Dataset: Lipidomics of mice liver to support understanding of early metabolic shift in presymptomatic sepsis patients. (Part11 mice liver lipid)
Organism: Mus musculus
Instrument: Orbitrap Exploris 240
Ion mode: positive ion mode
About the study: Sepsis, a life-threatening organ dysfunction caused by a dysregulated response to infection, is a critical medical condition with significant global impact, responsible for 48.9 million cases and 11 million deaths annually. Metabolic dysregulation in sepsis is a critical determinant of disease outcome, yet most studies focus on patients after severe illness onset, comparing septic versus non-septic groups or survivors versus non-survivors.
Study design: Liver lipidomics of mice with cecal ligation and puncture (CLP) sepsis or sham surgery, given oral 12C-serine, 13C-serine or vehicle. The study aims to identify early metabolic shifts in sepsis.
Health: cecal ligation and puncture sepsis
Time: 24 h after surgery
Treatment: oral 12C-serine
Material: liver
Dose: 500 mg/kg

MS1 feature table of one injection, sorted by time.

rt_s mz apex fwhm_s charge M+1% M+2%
941 968.769 9.3e5 5 1 71 -
941 970.784 6.8e5 6 1 59 -
941 973.725 5.9e5 4 1 76 -
941 989.699 5.4e5 4 1 72 -
941 856.739 5.0e5 7 1 61 -
941 996.799 3.8e5 4 1 52 -
941 1024.832 3.5e5 5 1 73 -
941 994.786 3.1e5 4 1 72 -
941 1015.716 1.8e5 5 1 83 75
941 1010.814 1.7e5 3 1 96 -
941 999.741 1.7e5 4 1 54 -
942 861.694 2.7e5 6 1 62 -
942 823.756 1.9e5 5 - - -
942 646.474 1.4e5 31 - - -
943 766.692 5.2e5 5 1 46 -
943 740.676 3.3e5 10 - - -
943 771.647 2.7e5 5 1 44 -
943 745.628 1.6e5 5 1 56 -
943 716.437 1.6e5 78 - - -
943 877.667 1.5e5 6 1 64 -
943 952.274 6.5e5 4 2 183 -
943 1034.678 1.4e5 28 - - -
944 882.755 5.2e5 5 1 62 -
944 887.709 3.3e5 4 1 46 -
945 848.768 1.7e6 6 1 53 18
945 797.663 1.5e6 5 1 55 18
945 813.637 8.6e5 5 1 54 23
945 906.754 2.9e5 3 1 59 -
945 822.751 2.7e5 9 - - -
945 927.683 1.9e5 4 - - -
945 911.712 1.4e5 3 - - -
945 834.754 6.5e5 5 1 57 20
946 967.714 8.2e5 5 1 76 31
946 979.843 2.1e5 5 - - -
947 951.741 1.1e6 5 1 55 -
947 963.821 1.0e6 5 - - -
947 1004.858 2.4e5 6 - - -
947 932.770 1.9e5 4 1 79 -
947 637.017 1.8e5 3 2 119 -
948 616.463 2.7e5 6 - - -
